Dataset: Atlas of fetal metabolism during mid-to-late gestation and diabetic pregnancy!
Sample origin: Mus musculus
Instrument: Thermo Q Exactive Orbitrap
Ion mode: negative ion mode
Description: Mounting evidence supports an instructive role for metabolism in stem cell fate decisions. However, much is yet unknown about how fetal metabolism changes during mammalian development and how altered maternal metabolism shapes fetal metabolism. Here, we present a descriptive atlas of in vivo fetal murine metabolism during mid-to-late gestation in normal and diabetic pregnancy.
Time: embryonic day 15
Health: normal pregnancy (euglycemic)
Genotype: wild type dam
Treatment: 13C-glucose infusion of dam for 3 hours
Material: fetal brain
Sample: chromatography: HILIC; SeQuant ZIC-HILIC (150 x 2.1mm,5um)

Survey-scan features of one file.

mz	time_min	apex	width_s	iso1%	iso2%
132.8664	2.57	2.1e4	38	-	-
275.1030	2.57	1.6e4	41	-	-
74.0233	2.57	1.2e4	35	-	-
121.0628	2.62	1.4e5	19	-	-
120.9919	2.62	1.4e5	19	-	-
121.0389	2.62	1.4e5	16	-	-
237.0906	2.62	9.4e4	67	-	-
116.9581	2.62	4.8e4	294	-	-
130.9297	2.62	3.5e4	55	-	-
105.9345	2.62	2.5e4	81	-	-
166.9560	2.62	2.4e4	125	-	-
125.8989	2.62	1.9e4	52	-	-
166.0602	2.62	1.7e4	41	-	-
132.9279	2.62	1.6e4	64	-	-
116.9330	2.62	1.5e4	19	-	-
182.8962	2.67	1.0e5	22	-	-
182.9735	2.67	6.5e4	56	-	-
121.0317	2.67	6.2e4	35	-	-
184.9512	2.67	2.7e4	54	-	-
189.0754	2.67	2.4e4	76	-	-
114.9349	2.67	2.2e4	45	-	-
146.0267	2.67	2.1e4	38	-	-
106.9423	2.67	1.3e4	29	-	-
151.0499	2.73	1.8e5	29	9	-
121.0426	2.73	1.5e5	48	-	-
242.9820	2.73	9.7e4	35	-	-
232.1181	2.73	5.7e4	51	-	-
248.0785	2.73	3.0e4	32	-	-
174.0218	2.73	2.2e4	35	-	-
126.0546	2.73	1.7e4	90	-	-
74.9924	2.73	1.5e4	119	-	-
276.0540	2.73	1.4e4	22	-	-
160.0237	2.73	1.4e4	93	-	-
182.9912	2.78	9.1e4	19	-	-
188.0553	2.78	4.8e4	90	-	-
197.0217	2.78	3.7e4	35	-	-
184.9889	2.78	2.9e4	35	-	-
174.0761	2.78	2.8e4	71	-	-
231.1342	2.78	2.7e4	54	-	-
182.9979	2.78	2.6e4	32	-	-
199.0170	2.78	2.3e4	22	-	-
182.9798	2.78	2.2e4	109	-	-
361.0450	2.83	6.6e4	54	-	-
184.9666	2.83	5.6e4	22	-	-
100.0212	2.83	4.2e4	42	-	-
187.1075	2.83	2.9e4	61	-	-
343.0626	2.83	2.5e4	68	-	-
312.0104	2.83	2.3e4	48	-	-
229.1437	2.83	2.1e4	77	-	-
138.9401	2.83	1.8e4	81	-	-
140.9642	2.83	1.7e4	81	-	-
137.0342	2.83	1.7e4	103	-	-
206.9487	2.83	1.4e4	55	-	-
161.0807	2.83	1.4e4	54	-	-
80.0103	2.83	1.4e4	87	-	-
288.0573	2.83	1.3e4	87	-	-
87.0437	2.88	2.3e5	61	7	10
113.0342	2.88	1.2e5	26	-	-
182.9356	2.88	1.1e5	51	-	-
144.0110	2.88	5.4e4	42	-	-
166.0295	2.88	3.1e4	112	-	-
121.0464	2.88	3.1e4	13	-	-
151.0057	2.88	2.3e4	23	-	-
211.0365	2.88	2.1e4	42	-	-
268.0705	2.88	1.7e4	71	-	-
206.0456	2.94	1.3e5	135	-	-
177.0215	2.94	1.1e5	32	9	-
182.9548	2.94	8.8e4	162	-	-
220.9352	2.94	3.3e4	96	-	-
160.0965	2.94	3.1e4	51	-	-
140.9767	2.94	2.9e4	90	-	-
184.9514	2.94	2.6e4	81	-	-
173.9564	2.94	2.6e4	71	-	-
230.1387	2.94	2.6e4	45	-	-
138.0546	2.94	2.2e4	48	-	-
152.0450	2.94	2.1e4	32	-	-
410.0411	2.94	1.5e4	81	-	-
250.1442	2.94	1.3e4	93	-	-
188.1555	2.94	1.2e4	36	-	-
250.0360	2.99	1.2e5	131	-	-
122.9661	2.99	7.2e4	131	-	-
192.0324	2.99	6.1e4	48	-	-
188.9382	2.99	4.4e4	78	-	-
161.0077	2.99	4.3e4	23	-	-
290.0286	2.99	3.1e4	78	-	-
194.9049	2.99	3.1e4	81	-	-
195.0426	2.99	2.6e4	42	-	-
111.0066	2.99	2.5e4	61	-	-
272.0181	2.99	2.5e4	71	-	-
397.1717	2.99	2.5e4	23	-	-
119.0700	2.99	2.4e4	29	-	-
184.9531	2.99	2.2e4	74	-	-
156.9419	2.99	2.0e4	94	-	-
134.9717	2.99	1.7e4	71	-	-
228.9309	2.99	1.6e4	58	-	-
255.0470	2.99	1.5e4	32	-	-
283.0818	2.99	1.5e4	38	-	-
277.1188	2.99	1.2e4	48	-	-
227.0663	3.05	1.3e5	29	14	-
290.0624	3.05	5.4e4	26	-	-
377.1412	3.05	3.6e4	138	-	-
263.0433	3.05	3.2e4	26	-	-
186.1489	3.05	2.6e4	45	-	-
232.9239	3.05	2.4e4	68	-	-
292.1396	3.05	2.4e4	48	-	-
215.0462	3.05	2.2e4	115	-	-
235.9526	3.05	2.0e4	65	-	-
355.0969	3.05	1.9e4	84	-	-
204.9123	3.05	1.9e4	84	-	-
249.0486	3.05	1.8e4	19	-	-
166.0466	3.05	1.8e4	36	-	-
210.0432	3.05	1.8e4	32	-	-
421.1674	3.05	1.8e4	97	-	-
208.9337	3.05	1.5e4	48	-	-
284.0882	3.05	1.4e4	39	-	-
191.0813	3.05	1.3e4	29	-	-
219.9389	3.05	1.2e4	36	-	-
162.0217	3.10	2.3e5	39	11	25
182.9557	3.10	8.2e4	148	-	-
217.1183	3.10	5.5e4	45	-	-
133.9903	3.10	5.4e4	29	-	-
298.9127	3.10	4.7e4	100	-	-
255.0881	3.10	3.9e4	42	-	-
197.9622	3.10	3.3e4	26	-	-
390.9681	3.10	2.8e4	36	-	-
281.0886	3.10	2.2e4	39	-	-
445.0771	3.10	2.1e4	26	-	-
136.9978	3.10	1.8e4	16	-	-
320.8946	3.10	1.8e4	55	-	-
167.0449	3.10	1.4e4	52	-	-
232.1456	3.10	1.2e4	32	-	-
182.9880	3.16	9.7e4	35	-	-
252.0869	3.16	7.3e4	45	23	-
215.1027	3.16	3.2e4	45	-	-
158.0446	3.16	2.8e4	45	-	-
138.9861	3.16	2.3e4	122	-	-
182.9268	3.16	1.9e4	29	-	-
103.0499	3.16	1.8e4	29	-	-
174.9534	3.16	1.7e4	64	-	-
204.0324	3.16	1.6e4	38	-	-
259.9200	3.16	1.3e4	62	-	-
297.9165	3.16	1.3e4	65	-	-
446.1767	3.21	7.6e4	32	22	-
222.0762	3.21	4.5e4	45	-	-
149.0455	3.21	2.4e4	36	-	-
167.0525	3.21	2.4e4	267	-	-
261.0431	3.21	2.1e4	42	-	-
103.0270	3.21	1.9e4	36	-	-
325.1065	3.21	1.4e4	26	-	-
183.0304	3.26	8.3e4	19	-	-
182.8994	3.26	8.2e4	29	-	-
436.1132	3.26	5.9e4	32	-	-
218.1904	3.26	4.8e4	26	-	-
185.0286	3.26	2.8e4	19	-	-
160.9481	3.26	1.6e4	96	-	-
94.9913	3.26	1.3e4	64	-	-
255.0970	3.32	3.0e4	49	-	-
110.9875	3.32	2.8e4	20	-	-
704.3920	3.32	2.3e4	36	-	-
438.1100	3.32	2.2e4	26	-	-
218.1460	3.32	2.0e4	39	-	-
186.0393	3.32	1.8e4	29	-	-
256.0766	3.32	1.8e4	26	-	-
310.1151	3.32	1.7e4	45	-	-
103.0116	3.32	1.7e4	48	-	-
136.9899	3.32	1.5e4	80	-	-
85.0029	3.32	1.4e4	99	-	-
314.1351	3.32	1.4e4	48	-	-
157.0604	3.32	1.2e4	52	-	-
163.0703	3.37	1.7e5	39	-	-
163.0169	3.37	8.7e4	29	-	-
218.1358	3.37	6.9e4	49	-	-
336.8976	3.37	3.7e4	106	-	-
182.0450	3.37	2.7e4	39	-	-
151.0112	3.37	2.6e4	23	-	-
259.0136	3.37	2.6e4	42	-	-
381.1325	3.37	1.9e4	26	-	-
236.0038	3.37	1.6e4	65	-	-
237.0542	3.37	1.5e4	23	-	-
322.1071	3.37	1.5e4	19	-	-
346.0487	3.37	1.4e4	32	-	-
224.0668	3.37	1.3e4	29	-	-
358.8794	3.37	1.3e4	58	-	-
71.0484	3.37	1.2e4	35	-	-
281.0983	3.42	2.1e5	36	10	-
198.9531	3.42	8.5e4	122	-	-
262.0665	3.42	6.4e4	42	-	-
276.9309	3.42	5.7e4	150	-	-
162.0669	3.42	4.2e4	77	-	-
218.1113	3.42	4.2e4	35	-	-
166.0806	3.42	3.5e4	36	-	-
257.0770	3.42	3.0e4	26	-	-
256.0585	3.42	2.7e4	42	-	-
266.0888	3.42	2.5e4	36	-	-
207.0864	3.42	2.4e4	33	-	-
218.0882	3.42	2.2e4	39	-	-
470.0074	3.42	2.1e4	80	-	-
184.9684	3.42	1.8e4	49	-	-
136.0060	3.42	1.7e4	23	-	-
86.0233	3.42	1.6e4	74	-	-
218.0581	3.42	1.5e4	39	-	-
437.1164	3.42	1.3e4	13	-	-
212.0012	3.48	1.4e5	16	-	-
322.0761	3.48	1.3e5	39	13	-
132.0110	3.48	1.2e5	33	-	-
182.8966	3.48	1.2e5	65	-	-
400.0532	3.48	1.2e5	35	17	-
429.1899	3.48	1.0e5	39	18	-
258.9203	3.48	6.3e4	154	-	-
146.0808	3.48	5.1e4	42	-	-
309.1118	3.48	4.7e4	42	-	-
456.2340	3.48	4.4e4	32	-	-
179.0338	3.48	4.2e4	32	-	-
459.1948	3.48	4.1e4	26	-	-
451.1720	3.48	4.1e4	39	-	-
215.0664	3.48	4.0e4	42	26	-
399.0570	3.48	3.3e4	29	-	-
445.1986	3.48	3.1e4	29	-	-
470.0441	3.48	2.1e4	23	-	-
382.1812	3.48	2.1e4	23	-	-
165.0770	3.48	1.7e4	32	-	-
422.0354	3.48	1.5e4	32	-	-
275.9345	3.48	1.5e4	81	-	-
392.1188	3.48	1.5e4	26	-	-
278.0405	3.48	1.4e4	29	-	-
106.9422	3.48	1.3e4	42	-	-
478.0304	3.48	1.3e4	19	-	-
407.1455	3.48	1.2e4	23	-	-
218.0669	3.53	8.7e4	42	-	-
218.0914	3.53	6.1e4	48	-	-
218.0939	3.53	4.5e4	35	-	-
254.0794	3.53	4.0e4	36	-	-
219.1000	3.53	2.4e4	45	-	-
257.9239	3.53	2.0e4	84	-	-
218.1199	3.53	1.6e4	16	-	-
392.0308	3.53	1.4e4	48	-	-
218.1404	3.58	7.2e4	33	-	-
218.1863	3.58	6.7e4	42	-	-
144.0288	3.58	6.7e4	39	18	-
180.0403	3.58	6.5e4	39	-	-
256.0931	3.58	3.5e4	39	-	-
321.0797	3.58	3.0e4	42	-	-
221.0291	3.58	2.9e4	42	-	-
182.9468	3.58	2.2e4	48	-	-
218.0817	3.58	2.1e4	29	-	-
412.1918	3.58	1.7e4	26	-	-
244.0990	3.58	1.7e4	45	-	-
344.1455	3.58	1.6e4	45	-	-
165.0546	3.58	1.5e4	26	-	-
440.1397	3.58	1.4e4	16	-	-
88.0390	3.64	6.7e4	58	-	-
180.0325	3.64	5.1e4	45	-	-
409.1818	3.64	3.8e4	36	-	-
243.0801	3.64	3.6e4	42	-	-
243.1342	3.64	3.6e4	109	-	-
133.0596	3.64	3.4e4	32	-	-
197.9568	3.64	2.3e4	106	-	-
135.0491	3.64	1.5e4	29	-	-
344.0579	3.64	1.4e4	26	-	-
171.0763	3.64	1.4e4	68	-	-
408.1137	3.70	1.4e5	26	16	-
144.0652	3.70	4.5e4	51	-	-
430.0954	3.70	3.2e4	26	-	-
416.0997	3.70	2.4e4	16	-	-
202.0712	3.70	2.2e4	61	-	-
407.0140	3.70	2.1e4	16	-	-
138.9998	3.70	1.5e4	16	-	-
194.9389	3.70	1.4e4	74	-	-
164.0010	3.75	1.8e5	32	-	-
182.9357	3.75	1.2e5	23	-	-
165.9595	3.75	7.5e4	35	-	-
210.9850	3.75	6.4e4	32	-	-
400.0907	3.75	5.6e4	45	-	-
370.9542	3.75	4.6e4	26	-	-
184.9322	3.75	3.9e4	87	-	-
167.0155	3.75	3.6e4	13	-	-
165.9967	3.75	3.5e4	86	-	-
166.0425	3.75	2.8e4	13	-	-
94.9545	3.75	2.6e4	32	-	-
94.9689	3.75	2.5e4	81	-	-
215.1277	3.75	2.4e4	55	-	-
110.9743	3.75	2.4e4	23	-	-
362.9684	3.75	2.1e4	45	-	-
328.1064	3.75	1.8e4	19	-	-
400.9960	3.75	1.5e4	19	-	-
178.9927	3.75	1.3e4	13	-	-
187.9987	3.80	9.3e4	38	-	-
165.9933	3.80	8.4e4	19	-	-
115.0022	3.80	8.1e4	115	-	-
166.0754	3.80	6.8e4	13	-	-
218.0193	3.80	4.1e4	26	-	-
306.0258	3.80	2.3e4	26	-	-
148.0060	3.80	2.1e4	26	-	-
489.1010	3.80	2.0e4	13	-	-
407.1097	3.80	1.9e4	23	-	-
122.0233	3.80	1.8e4	39	-	-
227.9913	3.80	1.8e4	19	-	-
301.0717	3.80	1.7e4	19	-	-
371.0372	3.80	1.6e4	13	-	-
339.9821	3.86	1.8e5	32	11	13
190.0168	3.86	1.2e5	39	-	-
377.1048	3.86	6.5e4	42	-	-
170.0193	3.86	3.7e4	35	-	-
417.9595	3.86	3.5e4	29	-	-
100.0026	3.86	2.8e4	26	-	-
72.9917	3.86	2.4e4	42	-	-
355.0244	3.86	2.3e4	16	-	-
443.9558	3.86	2.1e4	19	-	-
357.0964	3.86	1.9e4	13	-	-
378.0102	3.86	1.8e4	19	-	-
461.9662	3.86	1.7e4	16	-	-
79.9555	3.91	8.8e4	45	-	-
216.0867	3.91	6.5e4	58	-	-
181.0259	3.91	5.5e4	45	-	-
142.0495	3.91	5.5e4	122	-	-
137.9391	3.91	3.1e4	260	-	-
327.0842	3.91	2.3e4	45	-	-
340.0334	3.91	2.1e4	26	-	-
166.0261	3.91	1.9e4	23	-	-
386.0391	3.91	1.8e4	13	-	-
251.0778	3.91	1.8e4	35	-	-
193.0270	3.91	1.5e4	32	-	-
415.1379	3.91	1.4e4	16	-	-
166.0093	3.96	5.5e4	32	-	-
164.0568	3.96	4.6e4	35	-	-
164.1258	3.96	4.5e4	25	-	-
166.0108	3.96	4.5e4	16	-	-
182.9385	3.96	3.9e4	22	-	-
167.0160	3.96	3.9e4	38	-	-
400.1602	3.96	3.4e4	22	-	-
112.0389	3.96	2.7e4	65	-	-
110.0345	3.96	2.7e4	38	-	-
181.1140	3.96	2.2e4	19	-	-
402.1525	3.96	1.6e4	13	-	-
183.0415	4.02	1.4e5	45	-	-
147.0437	4.02	9.0e4	25	-	-
105.0453	4.02	6.9e4	38	-	-
150.0216	4.02	6.0e4	45	-	-
165.9613	4.02	5.8e4	32	-	-
199.0375	4.02	5.7e4	28	-	-
135.0437	4.02	5.5e4	45	-	-
111.0073	4.02	5.0e4	61	-	-
379.1711	4.02	3.8e4	19	-	-
163.0387	4.02	3.6e4	42	-	-
74.0229	4.02	3.3e4	38	-	-
147.0648	4.02	3.0e4	42	-	-
203.0314	4.02	3.0e4	35	-	-
169.0157	4.02	2.3e4	29	-	-
355.0147	4.02	2.3e4	16	-	-
248.0531	4.02	1.7e4	13	-	-
230.9852	4.02	1.5e4	106	-	-
462.1718	4.07	1.3e5	25	25	-
296.0991	4.07	6.8e4	45	-	-
434.1402	4.07	6.5e4	29	-	-
411.1079	4.07	5.6e4	48	-	-
164.0633	4.07	3.7e4	22	-	-
166.0455	4.07	3.3e4	42	-	-
392.1373	4.07	3.3e4	29	-	-
110.9877	4.07	2.6e4	42	-	-
164.0473	4.07	2.0e4	32	-	-
178.0167	4.12	2.1e5	38	-	-
425.1192	4.12	1.4e5	29	21	29
440.0965	4.12	4.5e4	29	-	-
164.0140	4.12	4.2e4	22	-	-
394.0913	4.12	4.0e4	32	-	-
279.0674	4.12	3.8e4	25	-	-
327.0227	4.12	3.5e4	19	-	-
327.0436	4.12	3.0e4	19	-	-
351.1315	4.12	2.6e4	13	-	-
148.0601	4.12	2.0e4	29	-	-
226.9529	4.12	1.6e4	100	-	-
91.0529	4.18	1.9e5	26	-	-
433.0722	4.18	1.9e5	35	21	-
90.0350	4.18	1.2e5	19	-	-
350.1082	4.18	1.2e5	38	-	-
183.0273	4.18	1.2e5	16	-	-
265.0435	4.18	1.0e5	29	-	-
454.1487	4.18	6.9e4	26	-	-
239.0391	4.18	5.0e4	32	-	-
425.0122	4.18	3.6e4	32	-	-
166.1094	4.18	3.3e4	131	-	-
95.0035	4.18	3.2e4	61	-	-
111.0497	4.18	3.0e4	32	-	-
437.1502	4.18	2.9e4	25	-	-
487.1302	4.18	2.4e4	19	-	-
286.0673	4.18	2.2e4	26	-	-
266.0099	4.18	1.5e4	106	-	-
89.0282	4.23	1.7e5	35	-	-
92.0446	4.23	1.7e5	32	-	-
93.0339	4.23	8.7e4	29	-	-
93.0372	4.23	6.1e4	26	-	-
179.0548	4.23	4.3e4	32	-	-
201.0565	4.23	4.1e4	29	-	-
333.0930	4.23	4.0e4	29	-	-
305.0358	4.23	3.1e4	29	-	-
344.0886	4.23	2.9e4	22	-	-
224.0820	4.23	2.2e4	276	-	-
100.0390	4.23	1.7e4	93	-	-
87.0074	4.28	1.9e5	29	12	27
90.0170	4.28	1.7e5	22	-	-
